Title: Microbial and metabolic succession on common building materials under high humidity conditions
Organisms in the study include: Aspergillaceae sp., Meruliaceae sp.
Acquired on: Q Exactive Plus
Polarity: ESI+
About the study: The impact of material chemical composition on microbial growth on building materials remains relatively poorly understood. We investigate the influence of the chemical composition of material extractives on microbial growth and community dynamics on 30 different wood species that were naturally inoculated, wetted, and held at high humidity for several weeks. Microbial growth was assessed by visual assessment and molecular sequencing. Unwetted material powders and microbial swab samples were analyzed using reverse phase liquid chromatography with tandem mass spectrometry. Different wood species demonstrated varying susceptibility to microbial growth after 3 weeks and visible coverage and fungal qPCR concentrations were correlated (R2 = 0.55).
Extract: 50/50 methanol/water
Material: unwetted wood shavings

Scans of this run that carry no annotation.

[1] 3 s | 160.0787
Peak m/z;I %
56.9424;9
72.9370;13
75.0260;13
92.0525;11
97.9686;29
113.9635;100
118.0317;20
127.9791;6
133.0644;4
141.9584;12

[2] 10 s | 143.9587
Peak m/z;I %
55.0546;5
61.0075;5
62.9292;4
70.0126;5
84.9596;100
85.9454;5
97.1011;7
102.0129;5
103.9555;33
104.0085;20
121.9660;11
122.0191;17
126.9722;4

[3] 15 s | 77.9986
Peak m/z;I %
56.9648;4
61.0108;40
62.0185;4
63.9978;100

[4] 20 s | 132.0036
Peak m/z;I %
72.9371;100
78.9988;5
88.0041;8
90.9476;8
113.9636;74
115.9639;14
117.9594;6
127.9791;4

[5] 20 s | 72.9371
Peak m/z;I %
54.4014;21
55.0545;52
61.3233;22
72.9370;100

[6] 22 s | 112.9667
Peak m/z;I %
72.9371;100
79.0540;8

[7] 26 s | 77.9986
Peak m/z;I %
56.9648;6
61.0108;34
63.9979;100

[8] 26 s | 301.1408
Peak m/z;I %
55.9345;6
190.8725;35
208.8829;27
217.9905;14
218.8676;100
232.8852;8
235.8700;14
236.8373;8
236.8770;68
237.8703;9
250.8940;8
301.1388;17

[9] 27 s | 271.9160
Peak m/z;I %
113.9636;6
123.0438;5
137.0595;100
138.0630;6
174.9001;13
202.8728;5
230.8907;31
231.8981;5

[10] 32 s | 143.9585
Peak m/z;I %
61.0072;5
62.9291;7
70.0125;9
71.0488;5
83.0853;5
84.9371;5
84.9596;100
85.9454;7
97.1009;5
98.0598;5
102.0128;4
103.9554;51
104.0085;15
107.0851;4
108.9612;5
113.9632;5
121.9661;16
122.0191;13
126.9718;8

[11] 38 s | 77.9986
Peak m/z;I %
56.9649;5
61.0108;36
62.0184;5
63.9978;100

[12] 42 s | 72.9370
Peak m/z;I %
52.0860;47
55.0543;100
62.8737;42
72.9369;87

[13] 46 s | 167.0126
Peak m/z;I %
59.0494;4
73.0647;17
84.9596;100
85.9454;5
105.9628;8
108.9614;8
124.9563;6
125.9644;6
125.9860;5
126.9720;12
142.9668;6

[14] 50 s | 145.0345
Peak m/z;I %
68.9821;12
82.0136;27
84.9595;62
86.9925;10
100.0242;5
100.0755;7
103.9554;10
110.0085;100
128.0190;25

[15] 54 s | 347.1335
Peak m/z;I %
75.0260;100
84.9596;10
93.0365;7
117.0729;12
182.9624;8
186.9222;6
198.9395;14
200.9728;28
201.9735;7
214.9172;53
216.9507;13
216.9986;6
218.9840;9
232.9273;7
235.0078;12
242.2306;7
286.2192;46
287.2203;18
304.2297;21
305.2326;7

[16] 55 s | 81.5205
Peak m/z;I %
53.0188;25
58.9980;22
62.0239;94
67.0215;7
71.0290;100
78.0370;11

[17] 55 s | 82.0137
Peak m/z;I %
53.0189;15
58.9980;11
62.0240;47
67.0216;5
71.0291;54
78.0368;4
82.0137;100

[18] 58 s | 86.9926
Peak m/z;I %
56.9650;100
61.0074;13
70.0125;16
70.9804;5
79.0177;5

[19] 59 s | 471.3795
Peak m/z;I %
84.9596;13
186.9227;4
198.9401;52
199.9417;7
200.9371;24
200.9733;20
201.9746;6
202.9713;12
214.9173;100
216.9503;43
217.9534;4
218.9491;14
232.9275;22
288.8821;12
296.9434;6
312.9174;7
315.9548;6
316.9519;5
328.8999;5

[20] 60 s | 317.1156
Peak m/z;I %
84.9597;28
170.9458;14
182.9622;6
186.9235;6
188.9556;6
198.9398;100
199.9413;7
200.9728;34
201.9743;11
214.9172;53
216.9506;86
217.9527;6
218.9841;16
228.9868;17
230.8894;14
230.9657;4
230.9861;5
232.9280;10
234.9610;13

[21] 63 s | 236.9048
Peak m/z;I %
84.9597;67
122.9247;8
129.0222;13
147.0328;13
172.9429;9
172.9781;8
173.0485;65
191.0588;36
199.9415;56
200.9373;100
200.9724;12
217.9518;45
218.9481;75
218.9828;4
219.0540;50

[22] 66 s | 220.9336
Peak m/z;I %
78.9967;7
84.9596;5
90.9764;24
110.0597;12
111.0631;13
130.0078;100
175.0811;5
183.9638;6
184.9593;24
201.9738;41
202.9706;72
203.0595;6
203.0762;25
203.9718;5

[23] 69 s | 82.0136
Peak m/z;I %
53.0188;12
58.9980;12
62.0239;48
67.0215;6
71.0290;62
78.0368;7
82.0137;100

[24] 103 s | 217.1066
Peak m/z;I %
69.0698;12
83.0489;18
89.0593;5
101.0596;9
111.0438;40
111.1169;6
121.0644;10
129.0540;4
129.0695;4
153.0548;3
155.0699;74
156.0734;5
173.0805;60
174.0837;4
199.0961;7
217.1051;100

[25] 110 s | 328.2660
Peak m/z;I %
75.0260;100
89.0414;5
93.0366;7
98.9841;90
117.0727;13
153.0184;11
167.0332;4
286.2203;13
304.2307;5

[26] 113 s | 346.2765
Peak m/z;I %
75.0260;100
89.0415;6
93.0366;9
117.0728;14
153.0181;20
242.2301;5
286.2191;60
287.2224;6
304.2296;26

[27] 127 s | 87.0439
Peak m/z;I %
56.9649;32
69.0332;5
70.0650;37
87.0439;100

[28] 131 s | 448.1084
Peak m/z;I %
98.9842;5
109.0276;5
116.0339;4
125.0470;69
127.0393;6
134.0452;5
149.0237;6
153.0179;100
171.0290;4
178.0497;44
180.0654;7
196.0603;16
224.0553;22
242.0650;32
260.0763;7
278.0854;7
297.0596;5

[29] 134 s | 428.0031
Peak m/z;I %
96.0437;6
98.9840;28
153.0178;100
154.0214;11
198.9663;7
261.9549;8
265.9498;8
266.9585;51

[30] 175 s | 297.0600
Peak m/z;I %
127.0388;8
153.0179;100
208.0601;12
234.0397;30
238.0340;21
252.0497;39
281.0537;4

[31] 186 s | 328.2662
Peak m/z;I %
69.0332;5
75.0260;100
81.0334;5
93.0365;4
98.9841;100
99.0437;4
117.0729;14
153.0177;31
167.0335;51
286.2193;15
304.2299;4

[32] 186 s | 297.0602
Peak m/z;I %
127.0389;6
149.0234;13
153.0181;100
208.0590;11
234.0390;30
238.0344;16
252.0496;38

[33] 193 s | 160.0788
Peak m/z;I %
56.9424;8
72.9370;14
75.0259;20
92.0524;16
97.9686;23
113.9635;100
118.0316;30
127.9793;5
133.0647;12
136.0421;5
141.9585;11

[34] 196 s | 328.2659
Peak m/z;I %
75.0260;100
98.9841;97
117.0728;17
153.0182;33
167.0338;17
233.0363;5
286.2201;7

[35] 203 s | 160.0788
Peak m/z;I %
56.9424;8
72.9370;13
74.0418;4
75.0259;16
92.0524;15
97.9686;24
113.9635;100
118.0316;27
127.9791;7
133.0644;9
136.0424;6
141.9583;13

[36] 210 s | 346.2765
Peak m/z;I %
75.0260;100
93.0364;9
117.0728;19
137.0594;6
153.0179;23
167.0336;42
242.2287;4
286.2191;60
287.2230;6
304.2297;30

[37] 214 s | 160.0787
Peak m/z;I %
56.9424;8
72.9370;15
75.0259;17
92.0524;13
97.9686;23
113.9635;100
118.0316;26
127.9790;7
133.0646;9
136.0422;5
141.9583;12

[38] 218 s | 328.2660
Peak m/z;I %
75.0260;95
98.9841;100
117.0727;11
153.0181;29
167.0340;27
286.2203;16

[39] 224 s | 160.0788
Peak m/z;I %
56.9424;7
72.9370;13
74.0420;4
75.0260;19
92.0524;17
97.9686;24
113.9635;100
118.0317;30
127.9792;6
133.0646;11
136.0421;5
141.9584;11

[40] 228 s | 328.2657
Peak m/z;I %
75.0260;86
93.0362;5
98.9840;100
117.0726;11
153.0181;38
167.0336;19
286.2186;7
